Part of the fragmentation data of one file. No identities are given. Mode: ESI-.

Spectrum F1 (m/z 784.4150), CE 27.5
High (> 50 %) | 61.9883

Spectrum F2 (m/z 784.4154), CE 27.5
High (> 50 %) | 61.9883

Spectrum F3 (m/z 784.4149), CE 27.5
High (> 50 %) | 61.9883

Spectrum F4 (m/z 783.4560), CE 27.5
High (> 50 %) | 209.1184,277.2172
Mid (10–50 %) | 278.2208
Low (≤ 10 %) | 59.0138,71.0138,83.0503,89.0245,101.0246,163.1128,165.1284,210.1217,227.1289,235.0821,253.0926

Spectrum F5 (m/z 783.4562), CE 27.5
High (> 50 %) | 211.1340,293.2122
Mid (10–50 %) | 61.9883,253.0928
Low (≤ 10 %) | 59.0138,71.0139,78.9592,89.0246,101.0244,183.1390,195.1394,209.1185,212.1374,223.1344,235.0824,275.2017,277.2172,294.2152,447.2235,529.3021

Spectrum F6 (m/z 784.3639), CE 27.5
High (> 50 %) | 61.9883

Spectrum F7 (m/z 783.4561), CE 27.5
High (> 50 %) | 209.1183,277.2171
Mid (10–50 %) | 227.1289
Low (≤ 10 %) | 59.0137,61.9883,71.0139,83.0503,163.1133,165.1287,210.1217,253.0927,278.2210,445.2093

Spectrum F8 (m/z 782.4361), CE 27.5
High (> 50 %) | 61.9883

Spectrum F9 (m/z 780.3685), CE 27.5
High (> 50 %) | 61.9883

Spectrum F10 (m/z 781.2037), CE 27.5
High (> 50 %) | 96.9697
Mid (10–50 %) | 78.9591,439.0856
Low (≤ 10 %) | 440.0889

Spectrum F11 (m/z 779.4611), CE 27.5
High (> 50 %) | 223.1339,277.2171
Mid (10–50 %) | 59.0138,278.2206
Low (≤ 10 %) | 61.9883,71.0139,78.9590,101.0244,167.1080,179.1442,195.1392,205.1234,224.1375,235.0820,253.0928,441.2132,459.2234,513.3069,719.4413

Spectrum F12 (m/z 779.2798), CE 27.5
High (> 50 %) | 271.0609
Mid (10–50 %) | 107.0140,119.0504,151.0039,272.0641
Low (≤ 10 %) | 61.9883,63.0240,65.0032,83.0139,93.0346,116.9287,120.0538,125.0246,152.0071,155.1078,165.0195,169.0145,177.0194,181.0721,199.0975,273.0665,343.1398,345.1551,363.1662,507.2081,779.2723

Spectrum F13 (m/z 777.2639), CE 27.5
High (> 50 %) | 271.0609
Mid (10–50 %) | 107.0140,119.0504,151.0039,343.1399,615.2095
Low (≤ 10 %) | 61.9883,63.0240,65.0032,83.0139,93.0347,125.0245,155.1081,165.0196,177.0194,199.0976,209.1184,241.1074,272.0642,283.1188,616.2130

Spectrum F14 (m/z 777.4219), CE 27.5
High (> 50 %) | 78.9590,255.2326,777.4197
Mid (10–50 %) | 96.9697,152.9961,195.1392,223.1338,241.0117
Low (≤ 10 %) | 59.0135,69.0345,80.9652,164.9866,167.1074,179.1438,196.8952,205.1234,223.0010,224.1363,225.0063,256.2360,359.1259,391.2257,553.2791

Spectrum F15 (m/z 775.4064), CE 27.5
High (> 50 %) | 209.1181,293.2120
Mid (10–50 %) | 61.9883,78.9589,227.1289,253.0928,294.2160,775.4061
Low (≤ 10 %) | 59.0135,71.0139,96.9603,101.0246,116.9284,152.9958,171.1029,195.1388,210.1208,211.1344,223.1330,228.1323,230.2872,235.0820,275.2022,445.2097,529.3022,639.1837

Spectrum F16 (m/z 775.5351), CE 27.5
High (> 50 %) | 61.9883

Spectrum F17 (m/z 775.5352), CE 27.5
High (> 50 %) | 61.9883

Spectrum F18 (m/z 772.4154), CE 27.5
High (> 50 %) | 61.9883
Low (≤ 10 %) | 116.9288,117.9288

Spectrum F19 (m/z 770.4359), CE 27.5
High (> 50 %) | 61.9883

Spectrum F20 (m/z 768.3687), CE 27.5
High (> 50 %) | 61.9883

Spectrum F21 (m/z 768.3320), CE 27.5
High (> 50 %) | 61.9883
Low (≤ 10 %) | 96.9602,271.0607

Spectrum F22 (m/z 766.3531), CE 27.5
High (> 50 %) | 61.9883

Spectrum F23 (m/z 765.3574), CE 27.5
High (> 50 %) | 88.9881
Mid (10–50 %) | 60.9930
Low (≤ 10 %) | 61.9883,89.0244

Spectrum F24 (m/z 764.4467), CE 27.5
High (> 50 %) | 61.9883
Low (≤ 10 %) | 80.9652

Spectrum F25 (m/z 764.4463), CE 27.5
High (> 50 %) | 61.9883
Low (≤ 10 %) | 80.9651,225.0074

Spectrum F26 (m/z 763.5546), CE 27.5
High (> 50 %) | 291.1965,471.3480
Mid (10–50 %) | 472.3515
Low (≤ 10 %) | 61.9883,121.1024,125.0975,185.1186,292.1999

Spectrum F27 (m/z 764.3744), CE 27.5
High (> 50 %) | 61.9883

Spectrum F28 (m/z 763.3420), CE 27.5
High (> 50 %) | 88.9882
Mid (10–50 %) | 60.9931
Low (≤ 10 %) | 61.9883,89.0244,209.1182

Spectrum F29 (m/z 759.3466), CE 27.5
High (> 50 %) | 88.9881
Mid (10–50 %) | 60.9930
Low (≤ 10 %) | 61.9883,89.0244

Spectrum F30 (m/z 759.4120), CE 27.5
High (> 50 %) | 209.1185,277.2173
Mid (10–50 %) | 227.1291,759.4114
Low (≤ 10 %) | 59.0137,61.9883,71.0139,78.9592,83.0504,210.1219,235.0824,253.0932,278.2206,445.2067

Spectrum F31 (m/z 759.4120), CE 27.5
High (> 50 %) | 209.1184,277.2173
Mid (10–50 %) | 61.9883,227.1289,278.2206,759.4105
Low (≤ 10 %) | 59.0138,71.0137,78.9593,210.1221,235.0829,253.0928,513.3070

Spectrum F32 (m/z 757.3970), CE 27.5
High (> 50 %) | 61.9883
Mid (10–50 %) | 78.9591,207.1025,277.2172
Low (≤ 10 %) | 59.0136,88.9882,109.0657,152.9959,199.1343,209.1178,223.1336,225.1128,253.0933,255.2320,293.2106,708.4305,721.4182,722.4269

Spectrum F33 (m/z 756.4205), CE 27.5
High (> 50 %) | 61.9883

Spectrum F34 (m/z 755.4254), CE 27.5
High (> 50 %) | 209.1184
Mid (10–50 %) | 197.1184,227.1289,253.0927,291.1965,309.2071
Low (≤ 10 %) | 59.0138,71.0138,83.0503,89.0245,101.0245,111.0817,163.1131,165.1286,169.1236,210.1218,211.1339,235.0822,310.2109

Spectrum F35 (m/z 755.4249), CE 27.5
High (> 50 %) | 209.1183
Mid (10–50 %) | 197.1184,227.1288,253.0927,291.1964,309.2070
Low (≤ 10 %) | 59.0137,71.0138,83.0503,89.0245,101.0245,111.0817,163.1131,165.1286,171.1028,210.1216,211.1340,235.0821,310.2106

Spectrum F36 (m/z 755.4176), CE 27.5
High (> 50 %) | 61.9883,78.9590,152.9956,255.2333
Mid (10–50 %) | 68.9456,108.0688,117.9278,181.1580,207.1031,235.0827,277.2173,355.8915,750.9918

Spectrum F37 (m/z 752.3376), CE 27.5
High (> 50 %) | 61.9883

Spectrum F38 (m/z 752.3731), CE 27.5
High (> 50 %) | 61.9883

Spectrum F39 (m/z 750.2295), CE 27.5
High (> 50 %) | 61.9883
Low (≤ 10 %) | 59.0138

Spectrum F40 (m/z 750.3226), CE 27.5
High (> 50 %) | 61.9883
Low (≤ 10 %) | 293.2122

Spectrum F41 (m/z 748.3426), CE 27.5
High (> 50 %) | 61.9883

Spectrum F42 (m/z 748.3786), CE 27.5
High (> 50 %) | 61.9883

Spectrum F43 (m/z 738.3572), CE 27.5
High (> 50 %) | 61.9883

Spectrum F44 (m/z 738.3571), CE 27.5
High (> 50 %) | 61.9883

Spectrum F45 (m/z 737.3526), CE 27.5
High (> 50 %) | 61.9883
Low (≤ 10 %) | 59.0138,125.0246,197.1185,209.1183,223.1337,515.3373

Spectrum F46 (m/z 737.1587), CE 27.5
High (> 50 %) | 88.9881
Mid (10–50 %) | 60.9930
Low (≤ 10 %) | 61.9883

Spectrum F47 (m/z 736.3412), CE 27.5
High (> 50 %) | 61.9883

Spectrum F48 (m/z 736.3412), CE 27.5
High (> 50 %) | 61.9883

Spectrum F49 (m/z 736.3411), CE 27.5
High (> 50 %) | 61.9883

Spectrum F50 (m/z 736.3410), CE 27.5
High (> 50 %) | 61.9883

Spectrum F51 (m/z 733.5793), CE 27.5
High (> 50 %) | 455.3527
Mid (10–50 %) | 456.3562
Low (≤ 10 %) | 277.2169
